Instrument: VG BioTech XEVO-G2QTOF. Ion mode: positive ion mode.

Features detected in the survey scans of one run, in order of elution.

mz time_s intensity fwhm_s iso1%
614.888 46 7.8e2 1 -
242.998 46 7.4e2 2 -
726.867 46 6.5e2 3 -
527.911 46 6.1e2 1 -
612.889 46 1.4e3 4 -
219.985 46 1.2e3 3 -
527.902 46 9.2e2 3 -
754.862 46 7.6e2 2 50
528.906 46 5.8e2 1 -
100.024 46 5.0e2 4 -
73.531 46 1.6e3 3 -
82.014 46 1.6e3 3 -
68.981 46 1.5e3 3 -
583.895 46 1.3e3 3 -
116.985 46 1.3e3 4 -
272.942 46 5.6e2 3 -
185.960 46 1.1e3 2 -
354.932 46 1.2e3 4 -
450.903 46 1.1e3 4 -
585.893 46 8.9e2 2 -
468.913 46 8.0e2 4 -
107.000 46 7.1e2 4 -
158.012 46 6.5e2 4 -
267.013 46 5.4e2 1 -
297.947 46 5.3e2 0 -
186.958 46 5.1e2 2 -
357.934 46 5.1e2 1 -
697.871 46 5.0e2 1 -
524.904 46 1.6e3 3 -
451.904 46 1.1e3 4 -
497.910 46 9.1e2 4 -
287.958 46 7.1e2 2 -
414.920 46 5.4e2 2 -
870.828 46 5.4e2 1 -
496.909 47 1.4e3 4 -
94.045 47 1.1e3 5 -
450.897 47 9.7e2 1 -
611.878 47 5.4e2 1 -
298.943 47 5.1e2 1 -
134.993 47 8.0e2 1 -
298.939 47 7.3e2 2 -
411.923 47 1.4e3 4 -
498.909 47 1.0e3 2 -
613.891 47 9.2e2 1 -
271.944 47 5.6e2 0 -
288.955 47 5.4e2 2 -
499.911 47 5.5e2 1 -
234.180 47 1.0e3 2 -
234.183 48 1.1e3 1 -
434.847 48 1.5e3 1 -
436.846 48 8.6e2 1 -
145.169 48 6.8e2 2 -
519.806 48 5.5e2 1 -
324.862 48 1.3e3 1 -
602.771 48 1.2e3 1 -
604.771 48 6.6e2 1 -
686.727 48 5.9e2 1 -
656.716 48 1.4e3 1 -
492.786 48 5.7e2 1 -
658.712 48 1.0e3 1 24
740.672 48 9.1e2 1 41
572.764 48 5.4e2 1 -
826.643 48 5.2e2 1 -
572.749 49 1.3e3 1 23
910.605 49 6.2e2 1 -
1078.512 49 5.3e2 1 -
712.665 49 5.2e2 1 -
994.553 49 5.0e2 1 45
546.733 49 1.0e3 1 -
1047.488 49 5.4e2 1 92
978.554 49 5.0e2 1 -
294.843 49 1.3e3 1 -
796.618 49 1.1e3 1 -
880.582 49 1.0e3 1 -
1132.456 49 7.9e2 0 46
710.658 49 1.4e3 1 -
628.693 49 1.3e3 1 -
794.621 49 9.5e2 2 -
1048.497 49 8.3e2 1 -
712.650 49 7.7e2 1 -
376.808 49 7.7e2 1 -
462.767 49 7.5e2 2 -
962.515 49 5.8e2 1 -
546.727 49 1.3e3 1 -
878.587 49 1.1e3 1 -
1216.422 49 6.0e2 1 50
964.538 49 9.9e2 1 48
1046.520 49 5.2e2 1 -
878.574 49 1.2e3 1 -
880.572 49 1.1e3 2 -
963.532 49 6.7e2 1 -
1052.487 49 5.7e2 1 -
1130.465 49 5.3e2 2 68
965.514 49 5.0e2 1 67
962.542 50 1.0e3 1 -
459.774 50 6.8e2 1 -
1138.412 50 6.3e2 1 -
802.557 50 5.8e2 1 -
548.690 50 1.2e3 1 -
466.722 50 8.0e2 0 -
800.574 50 7.6e2 1 -
970.496 50 6.1e2 1 -
802.578 50 5.9e2 1 -
1136.416 50 5.6e2 1 42
1220.392 50 5.6e2 1 -
210.882 50 5.3e2 2 -
294.846 50 1.3e3 1 -
718.614 50 1.0e3 1 -
550.689 50 6.9e2 1 -
968.498 50 6.7e2 1 -
716.616 50 1.5e3 1 -
634.651 50 1.3e3 1 -
886.529 50 8.4e2 1 -
298.800 50 7.3e2 1 -
376.098 50 7.0e2 1 -
466.728 50 8.3e2 1 -
236.079 50 6.3e2 2 -
382.764 50 1.3e3 2 -
710.644 50 5.3e2 1 -
532.705 50 1.1e3 1 -
534.703 50 1.1e3 1 -
349.887 50 8.6e2 1 -
448.741 50 8.2e2 1 -
265.922 50 7.2e2 1 -
450.741 50 7.0e2 1 -
196.858 50 6.6e2 1 -
372.734 50 5.6e2 1 -
183.960 51 7.4e2 1 -
524.670 51 5.2e2 0 -
376.103 51 8.8e2 2 -
247.913 51 8.3e2 1 -
208.974 51 9.1e2 1 -
370.738 51 7.3e2 1 -
321.847 51 5.5e2 1 -
211.084 51 5.4e2 1 -
195.977 51 7.0e2 1 -
362.710 51 1.0e3 1 -
286.775 51 8.8e2 1 -
222.029 51 8.0e2 1 -
360.709 51 7.7e2 1 -
173.129 51 1.3e3 1 -
309.062 51 9.1e2 1 -
309.056 51 7.1e2 1 -
383.837 51 5.2e2 1 -
209.956 51 1.1e3 1 -
386.724 51 8.1e2 1 -
348.775 51 6.0e2 1 -
382.084 52 5.2e2 1 -
181.073 52 7.4e2 1 -
134.045 52 1.2e3 3 13
373.032 52 5.8e2 2 -
109.028 52 7.9e2 2 -
181.070 52 8.6e2 2 -
335.073 52 8.6e2 1 -
357.026 52 6.5e2 3 -
184.073 52 1.5e3 2 -
120.065 52 1.3e3 2 7
102.055 53 1.1e3 2 8
169.049 53 7.7e2 2 -
84.045 53 8.5e2 2 -
258.110 53 6.4e2 1 -
149.063 53 6.6e2 2 -
184.065 53 1.4e3 1 -
159.076 53 5.3e2 3 -
212.844 54 5.0e2 0 -
285.015 54 5.6e2 1 -
173.020 54 5.6e2 1 -
249.035 54 7.6e2 0 -
489.011 55 5.0e2 1 -
335.076 55 6.1e2 1 -
646.257 55 5.5e2 2 -
249.038 55 6.7e2 1 -
325.076 55 6.4e2 1 -
153.075 55 1.5e3 3 -
160.096 55 1.4e3 2 -
517.001 55 5.8e2 1 -
324.084 55 5.8e2 1 -
247.057 55 1.4e3 4 -
117.054 55 1.2e3 2 -
157.049 56 7.3e2 3 -
193.071 56 7.2e2 2 -
163.056 56 6.3e2 0 -
217.080 56 7.2e2 3 -
285.118 56 6.7e2 1 -
263.017 56 6.4e2 1 -
135.066 56 5.3e2 3 -
204.087 56 1.5e3 3 -
384.089 56 5.2e2 1 -
120.067 56 5.1e2 1 -
69.033 56 7.9e2 2 -
490.178 56 7.8e2 1 40
441.104 56 7.2e2 1 -
225.016 56 6.1e2 4 -
645.163 56 1.6e3 4 -
231.172 56 7.6e2 1 -
123.065 56 7.2e2 2 -
203.049 56 5.7e2 3 -
187.107 56 5.3e2 2 -
105.055 56 5.1e2 2 -
115.039 56 7.4e2 2 -
